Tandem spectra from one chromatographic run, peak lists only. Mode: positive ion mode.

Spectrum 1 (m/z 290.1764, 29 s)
160.1308, 100
273.2180, 49
272.1573, 41
271.0433, 29
216.0085, 28
233.0350, 27
214.1639, 26
114.0914, 24
288.2861, 24
127.1100, 23
142.0696, 22
159.0887, 22
215.0998, 22
274.2256, 21
142.1289, 21
256.1468, 21
284.0451, 21
98.9865, 20
269.9991, 20
98.0916, 19
183.0732, 18
140.1006, 18
203.0302, 18
243.1121, 17
262.0761, 16
141.0609, 15
132.0598, 10
100.9664, 7

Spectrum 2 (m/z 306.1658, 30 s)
175.0683, 100
175.0775, 78
87.0557, 49
262.1824, 49
157.0545, 48
101.0704, 45
288.1593, 45
195.0180, 41
189.1216, 40
208.0222, 40
237.1297, 40
147.0749, 39
193.0830, 38
203.9499, 38
219.0109, 37
278.0301, 35
173.1333, 34
175.1239, 34
233.8803, 33
173.1019, 29
219.1311, 29
247.1343, 29
179.1044, 26
132.1009, 25
205.1083, 25
258.9028, 15

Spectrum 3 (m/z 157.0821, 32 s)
157.0805, 100
110.0674, 95
141.0883, 94
125.0296, 92
112.0682, 82
138.0563, 75
155.0779, 75
127.1122, 72
106.9887, 69
113.9596, 69
141.9586, 60
137.0224, 54
123.0195, 31
127.0269, 20

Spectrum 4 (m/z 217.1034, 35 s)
217.1025, 100
174.9922, 34
186.9249, 32
160.9995, 30
83.9914, 30
199.0910, 29
198.1318, 29
180.0325, 27
111.0111, 25
173.0496, 25
201.1122, 23
170.9694, 20
142.0435, 9

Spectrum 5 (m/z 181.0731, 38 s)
181.0742, 100
141.9568, 78
137.0248, 67
121.9909, 55
141.0208, 54
138.0634, 52
111.0761, 48
136.0634, 47
139.9852, 45
157.0520, 43
124.0481, 40
163.9395, 40
97.9633, 35

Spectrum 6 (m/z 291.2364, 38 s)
160.1320, 100
131.0828, 17
160.0515, 16
263.2402, 16
158.1113, 16
161.1331, 15
200.1173, 15
113.0945, 15
273.2171, 15
166.0586, 14
142.9344, 14
289.2033, 14
274.2109, 14
273.1672, 13
140.1053, 12
229.9920, 12
273.0094, 9
289.3014, 8
232.0549, 8
227.1578, 7
214.9248, 6
205.9843, 5
162.0897, 5
273.2593, 4
291.2340, 4

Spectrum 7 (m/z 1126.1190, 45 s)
205.0897, 100
922.0095, 74
241.0374, 50
912.9196, 44
818.0087, 43
894.4288, 43
400.1661, 42
104.9748, 41
189.0695, 38
188.0707, 37
747.2783, 36
106.0254, 35
1002.4383, 33
326.2424, 32
944.0073, 32
883.3813, 31
943.7322, 30
992.9092, 28
923.0237, 27
959.9467, 25
1092.8119, 23
1083.9751, 22
400.6599, 16
243.0498, 11
270.8236, 10
632.2000, 5

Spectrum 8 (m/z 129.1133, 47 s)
117.0287, 100
110.0090, 87
110.9671, 84
109.0904, 75

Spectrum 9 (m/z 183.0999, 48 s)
141.9570, 100
143.0343, 51
163.0361, 48
170.0547, 47
143.9521, 44
97.9675, 42
124.0461, 38
137.0248, 38
167.0628, 35
181.0808, 35
155.1177, 32
142.9391, 16
175.9149, 11
137.1040, 6

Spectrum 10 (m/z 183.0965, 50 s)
141.9547, 100
133.0816, 47
171.9048, 46
146.9931, 44
181.0806, 42
130.0390, 40
183.0962, 37
140.0722, 35
145.9262, 35
125.0542, 33
145.0525, 33
101.8743, 31
116.0704, 31
117.0674, 29
156.0908, 29
162.9954, 28
175.0264, 27
167.9694, 26
155.0645, 23
163.0589, 22
170.0520, 20

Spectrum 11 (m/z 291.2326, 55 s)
160.1293, 100
273.2131, 37
177.0015, 25
250.9818, 23
160.0894, 22
161.0173, 22
101.9487, 20
142.1171, 20
289.1391, 20
102.0874, 19
253.9351, 19
158.1189, 19
248.9838, 18
291.2316, 18
213.1634, 17
246.0471, 17
254.0873, 17
287.8749, 13
254.1095, 13
289.2025, 12
258.1351, 8

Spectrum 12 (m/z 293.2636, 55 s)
160.1318, 100
140.1171, 27
232.7558, 23
251.0070, 23
273.2181, 23
136.1202, 21
249.1157, 21
161.1284, 20
112.0958, 18
247.0970, 18
182.0811, 16
275.0058, 10
161.1512, 6
224.1178, 6
87.0168, 5

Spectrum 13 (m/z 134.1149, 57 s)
134.1153, 100
95.0195, 30
116.1026, 27
119.0481, 27
132.0757, 11

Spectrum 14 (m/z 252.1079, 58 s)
232.0457, 100
99.0162, 98
120.0773, 88
206.9822, 86
204.0864, 80
233.9472, 76
240.1393, 76
250.1153, 76
207.9826, 66
128.9813, 64
219.2112, 50
219.1464, 48
232.0820, 14

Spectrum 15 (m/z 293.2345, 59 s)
160.1299, 100
143.1200, 53
245.0739, 38
249.0810, 32
223.0583, 29
157.0820, 28
273.2208, 26
276.0262, 26
161.1371, 25
234.9040, 25
186.9168, 24
274.2107, 24
112.0746, 23
137.0551, 23
172.0823, 21
249.2129, 21
275.0188, 18
252.0515, 11
208.9337, 3

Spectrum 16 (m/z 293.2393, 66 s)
160.1302, 100
293.2383, 83
181.0727, 25
173.9723, 25
204.9345, 23
259.0405, 21
161.1258, 21
166.0816, 21
183.1028, 20
250.0838, 20
273.2230, 19
235.0474, 19
217.0802, 18
247.0999, 18
274.2108, 18
92.8630, 17
291.1252, 17
228.8977, 16
138.0493, 15
140.1052, 15
160.2101, 15
257.2276, 15
276.1221, 14
161.1965, 10
105.1094, 5

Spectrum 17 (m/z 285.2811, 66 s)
285.2819, 100
283.1454, 31
283.1194, 30
192.9697, 27
240.0807, 27
253.2218, 25
267.2528, 25
166.0278, 23
283.1304, 23
130.9756, 21
283.1519, 20
266.2517, 19
225.1347, 17
243.2362, 16
247.2439, 16

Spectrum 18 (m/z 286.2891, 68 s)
167.0240, 100
227.0738, 100
250.1815, 91
267.2789, 83
248.2086, 79
228.0164, 72
114.9390, 71
211.0562, 71
253.1902, 69
270.9417, 67
214.0533, 66
225.0780, 62
243.2350, 62
138.0167, 52
228.9519, 50
252.1463, 29
195.1626, 28
274.8604, 22

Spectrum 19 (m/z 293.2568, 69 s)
160.1293, 100
273.2213, 61
209.9619, 32
116.8823, 31
274.2437, 31
142.1194, 30
143.1247, 30
183.0952, 29
241.0963, 29
189.0532, 29
274.2207, 27
291.1898, 27
158.0812, 26
219.1611, 25
291.1558, 24
189.0942, 24
169.1243, 23
275.7420, 23
285.0589, 23
189.0340, 22
235.9116, 22
92.9954, 21
119.0915, 21
182.0864, 21
245.0646, 21
291.2136, 19
260.0729, 18
259.7777, 17
277.2112, 17
249.9454, 16
126.1135, 15
167.0885, 9
100.1200, 4

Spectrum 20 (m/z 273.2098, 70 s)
211.0939, 100
221.0804, 55
255.9495, 51
232.9440, 49
257.0873, 44
183.0841, 42
158.9607, 40
173.0889, 26
236.0065, 26

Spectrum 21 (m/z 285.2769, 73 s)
285.2759, 100
177.1099, 58
132.0186, 53
223.2069, 45
225.0899, 44
247.2376, 44
191.1797, 43
135.1143, 41
224.0997, 40
243.0500, 36
193.0582, 34

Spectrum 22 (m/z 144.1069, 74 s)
125.0918, 100
125.0586, 58
90.8754, 51
112.9866, 49
98.9508, 48
97.0987, 43
107.0793, 39
100.9284, 37
126.9440, 34

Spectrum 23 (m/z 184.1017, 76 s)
141.9563, 100
141.0633, 95
164.0694, 93
168.9717, 90
167.0757, 86
167.1091, 85
118.9721, 81
182.0837, 81
170.0522, 80
97.9647, 75
114.9604, 69
126.9633, 68
160.9718, 66
131.9683, 64
145.9263, 64
112.9528, 58
165.0779, 53

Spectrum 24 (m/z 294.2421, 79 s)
142.1234, 100
160.1310, 59
161.1338, 37
177.0941, 35
177.0147, 32
98.9806, 29
105.1034, 29
152.9763, 29
225.0930, 29
281.0548, 28
255.2337, 27
183.0922, 23
143.9521, 17
162.1379, 17
161.0299, 13
183.0168, 9
205.0173, 9
279.0034, 6

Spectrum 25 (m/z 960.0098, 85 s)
836.0995, 100
804.4911, 95
831.8812, 86
933.7518, 81
957.9261, 79
355.1740, 76
872.9440, 76
553.7867, 67
947.6250, 64
958.0199, 64
957.9865, 62
801.8911, 60
896.0609, 60
897.1096, 57
875.9982, 55
943.9468, 55
736.0281, 52
945.4148, 52
957.7413, 52
800.0944, 48
739.3522, 40
802.5393, 40
888.9128, 33
883.8433, 31
747.0721, 29
802.4434, 24

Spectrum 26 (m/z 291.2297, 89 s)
160.1318, 100
161.1348, 35
153.1241, 32
223.1061, 30
182.0839, 28
139.0404, 27
230.0495, 23
224.9320, 22
144.1027, 21
227.9596, 21
275.2634, 21
261.0658, 20
158.1139, 19
273.2155, 17
226.9901, 16
274.2177, 16
160.9391, 13
253.2032, 11
175.9758, 7

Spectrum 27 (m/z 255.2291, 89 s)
186.9769, 100
132.0393, 89
253.0978, 89
231.0346, 87
136.1133, 85
112.0242, 84
195.1434, 80
142.9297, 78
215.1905, 76
123.0352, 73
188.0669, 73
236.1657, 69
221.1575, 62
219.0907, 53

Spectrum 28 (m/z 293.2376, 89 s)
160.1317, 100
293.2402, 78
161.1348, 30
177.9904, 25
143.0105, 15
154.0242, 14
189.0040, 14
139.1389, 13
248.9555, 13
291.1458, 12
160.0641, 12
229.9739, 12
273.2158, 12
252.9687, 11
203.8080, 11
235.1177, 11
273.0686, 11
145.9143, 10
259.8549, 10
160.8506, 10
132.1444, 9
139.0332, 9
234.9010, 9
275.0915, 9
108.0785, 9
153.0846, 8
207.0224, 8
271.1548, 8
275.0486, 7
282.7454, 5

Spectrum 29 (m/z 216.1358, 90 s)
199.1342, 100
196.0533, 95
174.9924, 86
214.0650, 81
177.9293, 59
172.9659, 55
128.0181, 16

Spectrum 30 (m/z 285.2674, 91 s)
225.1065, 100
265.2464, 95
242.2164, 72
283.1775, 71
153.1266, 65
253.2095, 65
169.1556, 62
183.1004, 59
212.9166, 58
254.0240, 58
143.0868, 47
87.0075, 45
265.1459, 44
193.1580, 37
249.2446, 36
244.9870, 31

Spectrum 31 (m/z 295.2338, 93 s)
293.2452, 100
160.1309, 78
132.9671, 18
149.9225, 18
140.0701, 17
143.1392, 16
190.9764, 16
217.0805, 16
162.1304, 16
149.0174, 15
82.0783, 14
161.1336, 14
248.1086, 13
127.0297, 12
207.0283, 12
151.0308, 12
142.1220, 12
285.2777, 12
154.1676, 11
279.2197, 11
254.8684, 10
293.1086, 9
293.1324, 9

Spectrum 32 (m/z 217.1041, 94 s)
217.1043, 100
184.9874, 37
170.9773, 36
174.1641, 36
201.0118, 30
103.0973, 28
172.9711, 26
175.9889, 26
181.0755, 25
159.0963, 22
89.9671, 21
141.0893, 21

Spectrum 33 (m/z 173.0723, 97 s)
173.0745, 100
132.0027, 66
144.0287, 44
155.0510, 42
156.0960, 34
158.1064, 34
171.1492, 29
114.0853, 28
153.0256, 23
141.8895, 16
152.9641, 12

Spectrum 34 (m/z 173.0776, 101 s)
173.0753, 100
137.0583, 45
132.0027, 36
128.9566, 33
143.1034, 33
171.0190, 17
118.0234, 14

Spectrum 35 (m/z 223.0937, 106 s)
223.0908, 100
82.1053, 24
172.9581, 23
180.9363, 22
207.0568, 21
176.0285, 20
194.1326, 19
182.9817, 18
182.0677, 17
165.0881, 17
180.7891, 16
205.0856, 16
170.8212, 15
205.1168, 15
216.9543, 14
159.9710, 13
211.9969, 13
221.0745, 10

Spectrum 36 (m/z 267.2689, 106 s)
227.0079, 100
209.0316, 95
233.2266, 95
229.2110, 89
250.1879, 87
195.9614, 85
237.0287, 84
228.9460, 80
251.0290, 80
218.9963, 75
227.9864, 75
265.0814, 73
130.9621, 71
249.1502, 71
210.0831, 69
265.1425, 62
109.0634, 58
205.0229, 56
250.0494, 56
209.0689, 55
265.2041, 55
171.9545, 42
253.1048, 42
248.7734, 33
211.1980, 24

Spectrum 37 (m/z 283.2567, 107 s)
223.0925, 100
224.0969, 62
115.9531, 61
253.0827, 59
265.2592, 58
281.1281, 57
262.9759, 50
265.1360, 45
225.1109, 42
162.0594, 41
245.0273, 37
243.2177, 34
283.2576, 34

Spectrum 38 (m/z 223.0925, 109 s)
223.0930, 100
155.0162, 14
215.0269, 14
96.9733, 12
131.0463, 12
158.9758, 12
201.1405, 12
174.9918, 11
153.0231, 11
161.1057, 10
195.1182, 10
203.9615, 10
206.8507, 10
150.9866, 10
174.0118, 10
221.0212, 10
160.9567, 9
159.9620, 9
205.1027, 9
208.1062, 9
97.9616, 8
141.9558, 8
204.9175, 8
139.0403, 8
181.9200, 8
217.7993, 8
221.0740, 8
207.0682, 7
204.0496, 7
210.8077, 6
206.0786, 4
209.7659, 3
93.0646, 2

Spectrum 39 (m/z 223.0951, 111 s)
223.0918, 100
141.9551, 22
204.0610, 15
122.9093, 14
181.0889, 14
182.9732, 13
175.0266, 13
101.9479, 12
221.0749, 12
123.1146, 11
217.1508, 10
151.0014, 10
94.0907, 10
102.0452, 10
183.1300, 10
123.0373, 9
164.9732, 9
140.9830, 9
183.9874, 8
202.1353, 7
177.0545, 6
141.9725, 5
183.9685, 5
185.9713, 3
188.2224, 3

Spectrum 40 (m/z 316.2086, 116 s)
316.2123, 100
212.9804, 53
221.2817, 53
176.0866, 52
303.1344, 47
187.1101, 45
255.1193, 45
102.0914, 44
149.0586, 44
154.1206, 44
213.9894, 42
264.1034, 42
273.0457, 42
314.1997, 42
217.1127, 41
263.1567, 41
153.0502, 39
177.9878, 39
132.9533, 36
224.9140, 36
256.2617, 33
256.9917, 33
216.1194, 27
221.8860, 23
231.9762, 22
226.9540, 18
185.9306, 13
137.8531, 5
158.0063, 5

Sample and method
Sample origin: Homo sapiens
Acquired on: maXis
Study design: Skin swabs from many body sites of two healthy volunteers were analysed by LC-MS/MS to map the molecular composition of the skin surface in 3D. Beauty products used by the subjects and blanks are also included.
This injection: material: skin swab; clinical group: healthy; extract: ethanol-water (1:1); method: electrospray ionization (positive), C18 reverse phase, maXis Impact
Study: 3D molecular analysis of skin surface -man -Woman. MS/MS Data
